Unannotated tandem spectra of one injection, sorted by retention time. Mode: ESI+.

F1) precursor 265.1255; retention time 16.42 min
69.0720 [4]
75.0258 [4]
77.0393 [2]
91.0555 [5]
105.0342 [6]
117.0694 [7]
119.0833 [5]
121.0283 [6]
129.0357 [5]
131.0851 [2]
135.0634 [5]
145.1033 [2]
149.0220 [5]
151.0805 [3]
155.0796 [5]
159.1211 [3]
167.0511 [6]
173.0056 [2]
173.0965 [3]
175.1104 [19]
177.1160 [8]
179.0513 [8]
195.0458 [2]
205.0713 [15]
209.1060 [3]
209.1160 [6]
217.1407 [97]
218.1422 [2]
219.1559 [100]
237.1628 [7]
237.1787 [4]
245.1701 [33]
247.1172 [17]
247.1332 [7]
247.1913 [33]
248.1286 [4]

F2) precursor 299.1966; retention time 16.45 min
86.0964 [3]
129.0659 [8]
169.1382 [3]
187.0048 [8]
188.1637 [10]
197.1275 [100]
197.1586 [4]
225.1258 [19]
245.1600 [4]
251.0903 [2]
253.0750 [2]
253.1232 [5]
253.1794 [4]
257.2494 [2]
263.1962 [2]
267.0078 [3]
281.0546 [10]
281.1756 [8]
283.0529 [56]
299.1975 [34]

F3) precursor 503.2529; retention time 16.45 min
120.0581 [52]
146.0700 [3]
184.0968 [1]
202.1321 [8]
267.0641 [2]
281.0552 [6]
369.1935 [3]
369.2382 [2]
404.1815 [2]
503.2585 [100]

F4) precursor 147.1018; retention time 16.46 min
61.0314 [32]
89.0618 [100]
119.0873 [6]

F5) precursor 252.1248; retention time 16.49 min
75.0276 [3]
76.0273 [4]
120.0963 [3]
130.0748 [5]
139.0393 [9]
140.0404 [3]
149.0267 [2]
150.0239 [2]
153.0518 [5]
158.1117 [3]
158.9735 [6]
160.9888 [4]
163.9904 [2]
167.0895 [2]
168.0990 [4]
176.0938 [7]
188.0142 [9]
188.1155 [7]
188.9801 [5]
206.1274 [3]
208.0802 [2]
210.0795 [5]
211.1169 [2]
216.1224 [3]
217.1098 [2]
217.1397 [4]
220.1555 [2]
229.1294 [2]
234.0244 [9]
234.1407 [100]
234.1744 [6]
235.1339 [4]
235.1600 [3]
252.1242 [96]

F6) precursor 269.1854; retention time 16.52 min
123.0913 [2]
127.0420 [2]
128.1077 [27]
129.0664 [2]
145.0915 [4]
147.1165 [3]
149.1315 [6]
156.0490 [3]
156.1034 [3]
165.1282 [3]
169.1175 [4]
177.1308 [10]
181.0703 [6]
187.1086 [3]
195.0357 [3]
199.0555 [44]
201.0686 [14]
207.0490 [3]
209.0857 [6]
209.1248 [4]
213.0584 [3]
221.1508 [3]
223.0606 [9]
223.0712 [8]
223.1680 [4]
228.0520 [14]
228.0632 [4]
233.1144 [3]
233.1613 [3]
241.1242 [4]
241.1910 [85]
251.1298 [27]
251.1623 [3]
251.1732 [6]
251.1978 [11]
269.1858 [100]

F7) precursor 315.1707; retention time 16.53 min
147.1177 [2]
151.0816 [2]
156.1066 [5]
179.1143 [4]
183.0795 [4]
185.1100 [3]
223.0635 [5]
227.0326 [3]
227.1538 [8]
255.1487 [16]
255.8678 [3]
269.1594 [9]
273.8762 [2]
279.1463 [4]
279.2149 [2]
280.2000 [3]
281.0450 [2]
287.1516 [2]
297.1576 [100]
297.2315 [11]

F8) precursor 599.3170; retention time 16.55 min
81.0717 [1]
123.1179 [7]
159.0647 [3]
202.1006 [4]
216.1231 [42]
242.1438 [3]
255.1776 [1]
298.1616 [2]
298.2131 [2]
338.1844 [5]
338.1983 [7]
385.1975 [41]
385.2300 [6]
411.2260 [3]
552.3225 [2]
552.3424 [2]
599.3127 [100]

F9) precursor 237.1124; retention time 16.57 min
57.0729 [3]
91.0564 [3]
119.0873 [11]
125.0597 [5]
131.0345 [11]
135.0807 [33]
145.0657 [6]
149.0255 [4]
149.0984 [4]
159.1160 [7]
163.0815 [6]
165.9001 [3]
173.0931 [7]
173.1037 [3]
177.0901 [3]
177.1287 [4]
181.0880 [5]
181.1035 [3]
183.1226 [3]
191.1052 [3]
192.9556 [3]
193.2007 [4]
195.0951 [9]
195.1181 [3]
195.9419 [3]
201.1214 [6]
201.1526 [3]
209.1493 [4]
217.0795 [3]
217.1424 [73]
219.0818 [12]
219.1324 [11]
219.1563 [100]
219.1877 [3]
219.2046 [3]
237.1102 [52]

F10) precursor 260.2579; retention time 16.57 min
59.0319 [1]
91.0547 [1]
157.1003 [1]
173.0116 [2]
186.1183 [1]
214.1254 [1]
217.1409 [28]
219.1553 [17]
225.1287 [1]
237.1773 [1]
242.1029 [1]
242.1201 [1]
242.2495 [3]
260.2566 [100]

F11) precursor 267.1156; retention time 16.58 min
129.0730 [8]
139.1149 [3]
151.0713 [5]
151.1056 [2]
179.0593 [2]
179.0701 [2]
181.0645 [7]
181.0804 [3]
184.8862 [2]
203.1221 [6]
203.1891 [5]
207.0808 [3]
207.1035 [4]
217.0306 [2]
219.1386 [7]
221.1548 [15]
221.1697 [4]
225.1107 [5]
226.0637 [2]
231.1317 [13]
239.1172 [100]
247.1789 [3]
249.1055 [3]
249.1309 [38]
249.1840 [15]
267.1129 [88]

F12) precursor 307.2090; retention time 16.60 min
95.0897 [4]
123.1166 [6]
137.1052 [4]
139.1127 [5]
145.0976 [5]
151.1128 [9]
157.0572 [5]
159.1123 [4]
164.1030 [9]
173.0149 [9]
175.1211 [4]
187.0972 [10]
191.9988 [4]
192.1083 [4]
202.1066 [10]
203.1271 [4]
217.1384 [96]
217.1576 [20]
219.1574 [100]
225.1523 [5]
239.0684 [5]
245.1753 [15]
247.1785 [19]
247.1895 [8]
247.2052 [11]
253.1945 [11]
256.1503 [3]
265.1957 [52]
271.1259 [8]
271.2104 [21]
279.1700 [16]
289.1660 [13]
289.1856 [21]
289.2089 [12]
289.2272 [3]
289.2512 [9]

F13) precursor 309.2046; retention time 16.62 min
131.0858 [3]
133.0955 [5]
137.1267 [5]
145.0432 [3]
174.1217 [3]
175.1445 [6]
177.0529 [20]
183.1024 [10]
191.1484 [4]
193.1621 [8]
205.0727 [4]
219.0340 [6]
219.1458 [7]
221.0233 [4]
221.1518 [45]
233.1553 [6]
235.1278 [6]
237.1662 [4]
245.1051 [8]
249.1405 [5]
249.1521 [5]
249.1944 [3]
251.1689 [4]
254.3202 [4]
254.8650 [13]
255.1680 [6]
267.1048 [3]
267.1892 [4]
271.1203 [3]
272.8654 [3]
272.8899 [13]
273.0962 [3]
273.1836 [32]
291.0779 [4]
291.1971 [73]
309.2015 [100]

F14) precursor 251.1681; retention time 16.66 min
75.0276 [4]
93.0702 [4]
119.0870 [3]
121.0282 [4]
129.0732 [3]
137.0945 [3]
139.0383 [8]
149.0247 [4]
153.0502 [2]
161.1303 [4]
173.1315 [2]
177.0565 [4]
181.0731 [3]
187.1120 [3]
191.1042 [4]
205.1205 [4]
205.1667 [2]
209.0794 [4]
215.1062 [2]
215.1259 [4]
221.1522 [3]
233.1370 [100]

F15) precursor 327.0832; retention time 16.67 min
174.9910 [5]
184.1373 [3]
193.1345 [2]
202.1136 [4]
215.0750 [5]
239.1586 [7]
243.1445 [2]
251.0026 [2]
255.1705 [6]
273.1846 [7]
283.0941 [100]
291.1986 [11]
309.1466 [6]
309.2096 [2]
327.0804 [73]

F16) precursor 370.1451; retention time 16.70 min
110.0321 [2]
113.0633 [2]
113.0974 [2]
123.1150 [2]
129.0714 [2]
143.1000 [3]
151.0729 [2]
155.0307 [15]
160.1175 [2]
191.1066 [33]
192.1138 [2]
193.0834 [2]
202.1034 [2]
202.1183 [4]
216.1258 [2]
219.1706 [4]
238.0781 [1]
238.1049 [63]
256.1911 [3]
257.1433 [3]
317.1831 [4]
317.2170 [1]
323.1310 [7]
323.1461 [34]
323.1725 [1]
324.0836 [1]
324.1370 [7]
324.1725 [7]
325.1360 [1]
334.2241 [2]
335.2417 [3]
352.1898 [4]
352.2327 [11]
352.2629 [5]
353.1821 [2]
370.1467 [100]

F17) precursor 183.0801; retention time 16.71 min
80.9944 [5]
97.9705 [6]
98.9862 [8]
105.0339 [12]
108.9860 [2]
109.0243 [2]
113.9606 [2]
127.0158 [10]
127.0404 [2]
137.0541 [4]
137.9661 [12]
138.9732 [5]
141.9356 [6]
141.9597 [45]
155.0468 [19]
155.0711 [3]
159.9433 [1]
165.0798 [1]
165.1215 [3]
167.9720 [2]
169.9662 [1]
173.0546 [2]
183.0798 [100]

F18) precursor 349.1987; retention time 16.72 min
123.1156 [1]
131.0979 [1]
133.1013 [3]
134.0765 [1]
156.0992 [1]
161.1293 [1]
162.0512 [2]
172.1019 [1]
173.0173 [2]
181.1206 [1]
182.0636 [1]
184.1388 [1]
195.1303 [1]
202.1106 [1]
211.1496 [1]
244.9446 [1]
261.0312 [1]
261.1129 [9]
289.0884 [5]
289.1772 [1]
291.1551 [5]
295.1786 [6]
295.2322 [2]
303.0667 [1]
303.0816 [3]
303.2223 [1]
321.0880 [1]
324.2126 [1]
331.1328 [1]
331.1451 [1]
331.1601 [1]
331.1796 [3]
331.1939 [2]
331.2029 [3]
331.2280 [8]
349.1965 [100]

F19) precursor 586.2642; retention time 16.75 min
149.1011 [3]
214.1309 [4]
215.1071 [8]
215.1181 [6]
220.1449 [4]
258.1175 [4]
283.1472 [8]
299.1324 [29]
312.1313 [6]
324.1378 [10]
341.1624 [5]
356.1957 [4]
356.2206 [3]
384.1719 [3]
428.1704 [100]
443.1608 [3]
443.1884 [3]
444.1823 [16]
444.2068 [8]
470.1448 [5]
481.2227 [2]
513.2116 [15]
513.2316 [4]
586.2640 [33]

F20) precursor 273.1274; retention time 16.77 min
119.0863 [1]
131.0828 [1]
145.0984 [1]
147.1224 [3]
151.0728 [1]
157.1023 [1]
161.1354 [2]
190.9845 [1]
215.0609 [1]
215.1664 [1]
237.1819 [4]
245.2043 [1]
255.1810 [2]
255.2088 [21]
273.1272 [100]

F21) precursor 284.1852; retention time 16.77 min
158.9699 [12]
163.0732 [99]
165.9018 [100]
165.9390 [38]
183.9103 [39]
188.0140 [13]
194.9325 [14]
196.9527 [41]
197.0716 [41]
210.9290 [56]
238.1454 [30]
239.1225 [60]
244.9095 [61]
266.0771 [47]
266.1427 [32]
266.2141 [32]
267.9919 [64]
284.1813 [74]

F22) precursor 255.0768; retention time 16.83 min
209.0690 [25]
227.0776 [9]
237.0646 [100]
237.1482 [3]
255.0735 [42]

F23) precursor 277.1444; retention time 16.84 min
85.0656 [6]
117.0727 [25]
118.9421 [5]
135.1192 [5]
146.9709 [8]
149.0954 [6]
159.0810 [15]
159.1165 [9]
160.9559 [9]
161.0990 [11]
164.0769 [11]
171.1118 [9]
173.0048 [6]
173.0902 [12]
175.1079 [6]
185.0936 [9]
188.9839 [27]
189.0877 [14]
199.1222 [13]
201.0915 [32]
213.1348 [13]
217.1417 [100]
219.1558 [44]
221.1106 [6]
231.1442 [8]
232.1428 [5]
233.1340 [5]
235.1568 [5]
235.1806 [7]
241.1211 [12]
241.1946 [8]
249.1537 [6]
259.1314 [61]
259.1696 [10]
259.2040 [46]
259.2288 [5]

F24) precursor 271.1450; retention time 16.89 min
131.0821 [2]
133.1013 [2]
135.1194 [2]
143.0855 [2]
145.1011 [6]
149.1328 [3]
157.1040 [4]
159.1168 [7]
161.1318 [3]
171.1146 [5]
173.1315 [3]
175.1495 [3]
183.0460 [5]
183.1185 [6]
185.1283 [4]
187.1480 [3]
188.9835 [3]
197.1314 [7]
199.1464 [3]
211.1499 [8]
213.1629 [20]
217.1643 [3]
225.1335 [4]
225.1571 [4]
225.1791 [2]
227.1866 [2]
229.0859 [2]
229.1672 [2]
229.2163 [8]
253.1320 [10]
253.1469 [3]
253.1953 [81]
254.1753 [2]
271.1440 [100]

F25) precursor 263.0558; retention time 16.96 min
121.0284 [2]
135.0848 [4]
139.0365 [13]
142.1202 [1]
145.1026 [2]
149.0980 [1]
159.0615 [1]
164.1477 [1]
170.1200 [1]
175.1117 [1]
179.0703 [1]
187.0798 [2]
202.1163 [1]
202.1458 [8]
203.1492 [1]
205.0549 [2]
205.0816 [2]
217.1241 [5]
217.1438 [1]
217.1785 [2]
221.1165 [1]
221.8912 [1]
222.1656 [5]
227.1573 [1]
245.0807 [1]
245.0992 [4]
245.1171 [1]
245.1293 [3]
245.1639 [13]
246.1398 [1]
263.0562 [100]

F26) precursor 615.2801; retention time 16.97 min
70.0680 [2]
112.0755 [2]
121.1019 [2]
144.1020 [71]
149.0962 [2]
149.1044 [2]
165.0928 [2]
172.0959 [20]
213.0593 [4]
324.1375 [9]
328.1986 [9]
344.1840 [2]
351.2056 [2]
357.2311 [5]
385.2189 [28]
444.2005 [2]
454.1815 [2]
458.1904 [3]
458.2249 [3]
468.2528 [3]
475.2290 [3]
498.2269 [2]
512.2457 [4]
515.2654 [6]
515.2991 [3]
540.2495 [41]
540.2881 [4]
568.3568 [3]
583.2581 [3]
597.2533 [2]
615.2749 [100]

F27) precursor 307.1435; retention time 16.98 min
81.0770 [8]
91.0556 [2]
103.0532 [4]
117.0344 [3]
119.0832 [5]
130.0623 [2]
131.0495 [53]
141.1203 [7]
145.1053 [4]
149.0775 [3]
151.1167 [4]
159.0934 [80]
159.1292 [3]
160.0734 [21]
177.1037 [33]
213.1721 [6]
217.1404 [47]
219.0404 [5]
219.1583 [37]
245.1688 [13]
247.1874 [19]
249.1583 [3]
253.1920 [14]
253.2061 [11]
265.2018 [30]
271.1866 [3]
271.2086 [29]
271.2527 [5]
289.1353 [41]
289.1807 [5]
289.2111 [29]
307.1407 [100]

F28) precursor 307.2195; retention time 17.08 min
91.0555 [3]
93.0652 [2]
123.1119 [2]
124.1159 [2]
133.0987 [3]
135.0620 [4]
135.1192 [3]
143.0824 [1]
147.1167 [3]
149.0758 [2]
149.1312 [6]
157.1029 [4]
159.0957 [4]
161.0975 [2]
163.1057 [3]
189.1078 [3]
198.1160 [3]
202.1126 [3]
202.1236 [2]
217.1417 [24]
219.1583 [25]
229.1962 [3]
243.1696 [4]
243.2103 [5]
245.1717 [5]
247.1815 [6]
253.1697 [2]
253.1957 [14]
263.1273 [2]
265.1953 [15]
271.2054 [36]
289.1184 [2]
289.1774 [3]
289.2141 [40]
291.1758 [2]
307.2156 [100]

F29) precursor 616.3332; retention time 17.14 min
115.0403 [5]
123.1184 [17]
144.1054 [2]
145.0523 [3]
159.0672 [24]
191.1189 [2]
201.1063 [6]
201.1176 [7]
216.1205 [52]
216.1439 [6]
218.1441 [5]
242.1320 [3]
258.1722 [65]
274.2616 [2]
298.1509 [5]
298.1826 [5]
320.1230 [3]
340.2557 [7]
360.1639 [100]
362.1640 [3]
362.1975 [4]
386.1906 [6]
402.2036 [64]
402.2251 [24]
428.2152 [3]
431.0006 [5]
442.2427 [8]

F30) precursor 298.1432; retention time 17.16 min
131.0492 [43]
151.0751 [5]
257.0666 [3]
257.1967 [3]
263.1596 [9]
266.0192 [5]
280.2474 [2]
282.0520 [100]
298.1458 [40]

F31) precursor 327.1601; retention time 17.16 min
98.9839 [7]
121.0664 [6]
133.0632 [26]
133.0805 [4]
135.0742 [9]
135.1158 [4]
137.0594 [50]
137.1034 [3]
147.0818 [9]
149.0635 [4]
151.0721 [3]
151.0796 [8]
155.1076 [4]
156.1010 [3]
163.0733 [52]
174.9882 [15]
175.1088 [8]
189.0939 [18]
211.1281 [4]
239.1580 [10]
245.1004 [11]
251.0099 [26]
256.2227 [7]
263.1082 [7]
273.1829 [13]
280.1423 [12]
281.0520 [9]
286.0977 [7]
291.1879 [8]
291.2029 [37]
295.1356 [65]
309.1299 [3]
309.1460 [5]
309.1977 [11]
309.2133 [3]
327.1637 [100]

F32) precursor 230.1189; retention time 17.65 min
118.9419 [1]
142.9422 [1]
144.9953 [1]
146.9732 [2]
160.9527 [4]
184.0762 [1]
184.1143 [1]
188.9847 [10]
212.1074 [30]
230.1168 [100]

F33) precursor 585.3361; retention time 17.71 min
123.1168 [3]
202.1068 [5]
216.1231 [21]
298.2035 [2]
324.2177 [7]
331.1870 [2]
371.2177 [58]
397.2327 [3]
453.2957 [1]
538.3337 [3]
585.3371 [100]

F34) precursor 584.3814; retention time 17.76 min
111.1153 [1]
123.1210 [2]
151.1507 [2]
159.0664 [2]
169.1602 [11]
202.1071 [1]
216.1227 [38]
242.1379 [1]
271.2841 [1]
288.2939 [2]
296.2744 [6]
297.2827 [5]
298.2028 [3]
370.2506 [11]
416.2143 [1]
416.2229 [3]
584.3754 [100]

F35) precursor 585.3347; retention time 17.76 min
123.1194 [3]
159.0646 [2]
170.1207 [1]
176.0919 [1]
202.1069 [4]
216.1239 [35]
242.1319 [1]
242.1465 [2]
255.1579 [1]
298.2024 [2]
324.2135 [4]
331.1857 [2]
350.2396 [1]
371.2163 [33]
397.2136 [1]
397.2398 [2]
416.2189 [1]
416.2531 [1]
538.3348 [2]
538.3600 [1]
585.3381 [100]

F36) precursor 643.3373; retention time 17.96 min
123.1178 [3]
159.0664 [2]
216.1234 [27]
242.1408 [1]
260.1141 [5]
298.2032 [2]
382.2218 [8]
389.1903 [3]
429.2217 [58]
455.2406 [3]
474.2361 [2]
511.3058 [2]
596.3392 [3]
643.3394 [100]

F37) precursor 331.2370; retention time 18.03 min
57.0698 [7]
171.0984 [18]
273.1396 [62]
313.1865 [100]

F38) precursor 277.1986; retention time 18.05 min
75.0283 [4]
91.0562 [9]
93.0372 [8]
109.0995 [3]
117.0717 [30]
129.0725 [4]
149.0757 [4]
159.1139 [4]
161.0979 [3]
175.1482 [2]
188.9953 [6]
189.1233 [2]
193.1227 [3]
213.1206 [2]
217.1409 [100]
219.1566 [77]
219.1908 [4]
221.1156 [5]
221.1534 [5]
231.0472 [2]
231.1780 [2]
234.1219 [5]
236.0716 [36]
237.1576 [11]
259.1281 [16]
259.1704 [7]
259.2042 [5]

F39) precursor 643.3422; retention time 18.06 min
123.1141 [2]
159.0651 [6]
176.0870 [5]
216.1228 [56]
242.1418 [2]
260.1159 [8]
298.1920 [5]
372.1520 [2]
382.2208 [10]
429.2263 [43]
474.2201 [4]
511.3246 [2]
596.3449 [5]
643.3439 [100]

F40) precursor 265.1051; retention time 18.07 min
91.0549 [4]
119.0895 [3]
149.0602 [2]
149.0769 [3]
215.1231 [2]
217.1411 [100]
219.1571 [99]
245.1741 [27]
247.1323 [9]
247.1878 [25]
265.1055 [36]

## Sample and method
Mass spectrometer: TripleTOF 5600
Treatment: 5.13 M NaCl
Run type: medium control
Material: culture medium
Method: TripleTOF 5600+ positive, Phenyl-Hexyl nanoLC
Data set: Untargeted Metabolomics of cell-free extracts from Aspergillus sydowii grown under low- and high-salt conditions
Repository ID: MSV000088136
